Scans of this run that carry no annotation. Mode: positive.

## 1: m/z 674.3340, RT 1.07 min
244.1157 999, 504.2347 426, 245.1181 145, 505.2387 139, 233.1146 107, 261.1098 95, 407.1779 87, 268.1519 60, 227.0882 50, 147.0572 34, 431.2192 32, 226.1095 24, 246.1202 23, 403.2261 22, 603.2979 22, 262.1137 20, 269.1598 20

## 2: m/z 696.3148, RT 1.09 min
568.2672 999, 651.3063 673, 425.2043 654, 569.2695 344, 471.2099 311, 652.3139 287, 679.2933 142, 312.1833 129, 426.2091 121, 526.2093 121, 217.0990 109, 528.2902 107, 522.2574 91

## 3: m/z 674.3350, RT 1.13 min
244.1168 999, 504.2357 395, 505.2392 131, 245.1198 112, 233.1152 106, 261.1127 95, 268.1541 58, 407.1806 54, 227.0891 30, 147.0589 29, 506.2438 23, 431.2169 21, 234.1157 17, 403.2247 17, 408.1873 16, 358.1641 16, 246.1206 16, 262.1126 14

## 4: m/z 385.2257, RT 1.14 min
215.1257 999, 272.1486 501, 155.0667 134, 216.1263 109, 259.1246 58, 266.1143 58, 255.1216 55, 273.1508 47, 254.1363 40, 226.1396 40, 143.1039 34, 169.1197 34, 235.1090 30, 339.2238 27, 237.1140 23, 171.0976 22, 363.1664 22

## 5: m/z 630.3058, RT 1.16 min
244.1165 999, 391.1838 190, 415.2045 188, 369.1815 149, 387.1904 143, 385.2317 130, 245.1162 105, 215.1252 95, 392.1884 65, 484.2469 58, 284.1093 57, 240.1163 57, 147.0583 55, 383.2134 54, 227.0870 53, 272.1446 51, 359.1996 46, 386.2323 45

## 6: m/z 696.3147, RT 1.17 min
312.1816 999, 528.2940 729, 217.1034 455, 318.1546 343, 482.2878 253, 211.1290 237, 268.1511 224, 294.1685 196, 383.2153 168, 183.1347 147, 529.2963 138, 313.1850 133, 696.3246 84, 365.2023 81, 510.2804 78, 215.1224 70, 381.2329 60, 483.2897 60

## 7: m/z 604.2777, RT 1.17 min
489.2255 999, 326.1595 579, 261.1110 535, 360.1808 402, 227.0897 320, 441.2242 304, 490.2270 268, 461.2297 208, 233.1161 164, 197.1149 144, 327.1622 117, 169.1188 101, 361.1832 87, 262.1154 76, 442.2267 71, 342.1691 63, 462.2330 50, 245.1008 46

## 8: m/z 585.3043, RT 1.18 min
344.1696 999, 345.1731 170, 227.0896 161, 486.2462 114, 199.0933 90, 229.1049 89, 242.1362 74, 326.1544 65, 339.1878 62, 226.1079 55, 247.1189 49, 357.2039 38, 197.1147 37, 228.0914 34, 325.1762 31, 355.1464 30, 472.2292 30, 297.1809 29

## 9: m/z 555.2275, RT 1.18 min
245.1018 999, 283.1316 209, 246.1035 123, 244.1165 51, 408.1642 48, 284.1367 27, 136.0581 23, 311.1290 15, 227.0924 15, 261.1127 15, 247.1054 13, 343.1909 11

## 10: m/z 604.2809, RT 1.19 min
489.2243 999, 326.1590 764, 261.1109 664, 360.1808 655, 227.0893 336, 461.2300 328, 490.2302 309, 441.2234 306, 233.1158 272, 197.1138 210, 245.1021 160, 361.1851 147, 169.1201 123, 229.1168 106, 327.1619 104, 262.1145 94, 442.2272 85, 342.1704 84

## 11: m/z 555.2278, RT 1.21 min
245.1014 999, 283.1326 199, 246.1021 136, 244.1173 74, 229.1400 53, 408.1681 42, 247.1062 35, 326.1922 33, 136.0580 32, 284.1336 31, 311.1263 26, 440.2410 24, 230.1026 22, 261.1139 19, 211.1284 18, 263.1154 17, 309.1386 17, 325.1698 15

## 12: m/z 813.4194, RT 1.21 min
528.2949 999, 312.1807 734, 597.3175 537, 244.1168 406, 318.1555 252, 440.2393 245, 217.1058 235, 529.2973 215, 598.3206 207, 211.1290 189, 813.4301 154, 294.1661 145, 517.2930 133, 321.1680 127, 498.2460 126, 383.1835 112, 579.3030 107, 293.1757 105

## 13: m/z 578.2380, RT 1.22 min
251.1388 999, 326.1956 987, 223.1418 727, 211.1304 512, 461.2775 359, 576.3403 334, 183.1345 285, 252.1394 196, 229.1403 171, 327.2006 168, 316.1756 168, 224.1446 130, 245.0664 130, 462.2793 125, 439.2846 123, 178.1194 122, 203.0708 118, 175.0766 108

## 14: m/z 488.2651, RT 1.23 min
279.1219 999, 263.1273 386, 261.1128 306, 233.1156 295, 229.1409 258, 211.1293 222, 376.1746 208, 374.1947 148, 183.1350 109, 280.1256 68, 262.1107 58, 234.1147 45, 136.0618 44, 212.1299 34, 235.1279 33, 215.1218 30, 377.1792 29, 201.1107 24

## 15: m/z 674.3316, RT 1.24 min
527.2734 999, 430.2190 535, 528.2775 276, 245.1163 233, 217.1177 213, 470.2299 158, 244.1171 154, 576.3449 142, 226.1057 130, 385.2310 120, 411.1801 119, 431.2229 109, 326.1970 98, 229.1404 97, 323.1593 92, 268.1536 88, 529.2698 83, 313.1400 81

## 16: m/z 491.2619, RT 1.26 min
229.1420 999, 235.1309 158, 263.1271 155, 230.1446 136, 136.0593 43, 279.1216 28, 236.1329 22, 183.1350 17, 328.2113 16, 201.1115 13, 264.1326 12, 231.1482 10

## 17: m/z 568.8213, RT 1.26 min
230.1006 999, 468.2366 845, 226.1047 554, 339.1918 464, 469.2395 219, 213.0737 213, 284.1133 194, 440.2457 161, 198.1091 159, 186.1093 155, 553.3254 140, 231.1053 130, 567.3078 125, 340.1866 121, 397.2023 117, 390.2102 105, 369.1935 102, 229.1392 97

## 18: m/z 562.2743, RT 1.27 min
229.1419 999, 360.1823 257, 263.1260 127, 230.1443 125, 361.1864 121, 185.0781 119, 203.0902 114, 245.1142 110, 183.1325 98, 175.0913 95, 279.1234 70, 187.0929 69, 334.1590 59, 217.1168 50, 455.2420 46, 560.2825 43, 339.1891 41, 264.1365 41

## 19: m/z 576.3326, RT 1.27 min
251.1376 999, 326.1961 808, 223.1417 612, 211.1299 491, 183.1345 323, 461.2738 303, 178.1204 220, 229.1414 201, 576.3342 176, 328.2129 140, 433.2737 123, 252.1407 116, 327.2018 108, 439.2726 107, 330.1832 103, 462.2740 102, 206.1163 100, 324.2133 87

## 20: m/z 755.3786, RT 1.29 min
344.1717 999, 588.2978 649, 489.2263 169, 752.3663 133, 227.0896 116, 589.2975 111, 490.2282 110, 326.1602 100, 491.2372 99, 345.1743 83, 751.3633 78, 263.1265 78, 245.1144 72, 217.1199 66, 261.1113 57, 415.2214 57, 268.1538 53, 387.2273 52

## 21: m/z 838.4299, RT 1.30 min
594.3182 999, 337.2130 814, 365.2050 529, 230.1004 359, 229.1391 357, 595.3249 324, 252.1212 276, 609.3319 267, 183.1324 186, 338.2144 183, 689.4260 181, 484.2817 168, 244.1171 166, 344.1729 154, 440.2462 147, 284.1121 131, 527.2765 131, 581.3260 126

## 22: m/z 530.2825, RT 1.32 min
229.1416 999, 230.1448 129, 284.1265 115, 302.1373 111, 155.0656 101, 376.2109 67, 274.1425 62, 399.1913 40, 371.1971 35, 256.1314 32, 245.1153 28, 217.1189 25, 530.2891 23, 285.1302 22, 377.2132 17, 303.1411 17, 183.1338 16, 252.1221 12

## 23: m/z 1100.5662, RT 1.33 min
594.3166 999, 365.2061 663, 337.2122 621, 595.3201 280, 838.4422 241, 609.3339 128, 230.0993 116, 871.4671 112, 366.2095 111, 338.2141 104, 839.4482 103, 263.1258 97, 252.1223 84, 360.1811 84, 577.2913 72, 245.1154 69, 399.1907 69, 440.2393 67

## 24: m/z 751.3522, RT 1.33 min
489.2234 999, 751.3619 856, 263.1257 498, 326.1571 343, 261.1117 300, 490.2280 284, 360.1786 228, 197.1126 186, 244.1482 171, 233.1140 158, 461.2288 158, 748.3394 155, 588.2939 127, 749.3362 123, 392.1683 122, 229.1370 116, 264.1314 111, 374.1577 110

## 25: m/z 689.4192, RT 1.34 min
229.1398 999, 251.1375 620, 439.2771 583, 223.1400 462, 461.2759 444, 230.1426 243, 440.2714 174, 183.1328 162, 252.1378 156, 462.2780 144, 211.1287 134, 433.2854 131, 488.2840 100, 687.3664 100, 224.1488 97, 330.1722 93, 360.1841 87, 552.3652 87

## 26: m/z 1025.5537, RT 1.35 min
827.4259 999, 1025.5687 733, 583.3178 600, 828.4315 494, 781.4550 347, 455.2563 341, 584.3170 253, 342.1677 232, 427.2597 200, 782.4550 192, 472.2775 172, 486.2593 156, 829.4313 143, 555.3199 141, 360.1815 139, 245.1052 133, 556.3336 126, 229.1422 125

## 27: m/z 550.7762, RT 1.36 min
229.1404 999, 211.1298 347, 324.2166 279, 337.2125 162, 230.1047 162, 439.2776 158, 183.1346 143, 342.2225 114, 365.2063 99, 212.1292 65, 306.2108 56, 217.1187 52, 338.2163 42, 366.2054 38, 235.1296 37, 263.1245 35, 308.1815 32, 440.2712 32

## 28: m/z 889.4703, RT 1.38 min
383.2185 999, 627.3448 439, 384.2193 198, 229.1412 194, 286.1647 179, 628.3472 173, 263.1269 89, 245.1157 70, 360.1808 65, 217.1196 57, 530.2872 49, 399.1920 43, 661.3286 40, 235.1297 37, 507.2499 33, 337.2108 31, 230.1438 28, 790.4100 27

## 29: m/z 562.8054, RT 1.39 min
455.2545 999, 342.1691 990, 472.2799 656, 344.1686 637, 427.2564 605, 245.1140 443, 456.2585 376, 217.1180 345, 292.1520 288, 199.0954 270, 227.0919 252, 473.2825 252, 358.1991 236, 229.1319 234, 343.1682 224, 555.3237 206, 486.2592 194, 171.1329 187

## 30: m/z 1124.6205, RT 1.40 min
926.4984 999, 583.3157 670, 781.4548 532, 927.5036 399, 455.2517 328, 584.3185 256, 342.1717 251, 344.1722 237, 782.4559 187, 345.1786 145, 486.2666 138, 412.2708 133, 928.5044 131, 555.3221 128, 585.3167 125, 358.2013 109, 229.1393 105, 682.3847 104

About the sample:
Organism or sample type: Pseudomonas fluorescens
MS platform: micrOTOF-Q II
This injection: method: micrOTOF-Q II; material: bacterial culture extract
Data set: 370 UK Pseudomonas
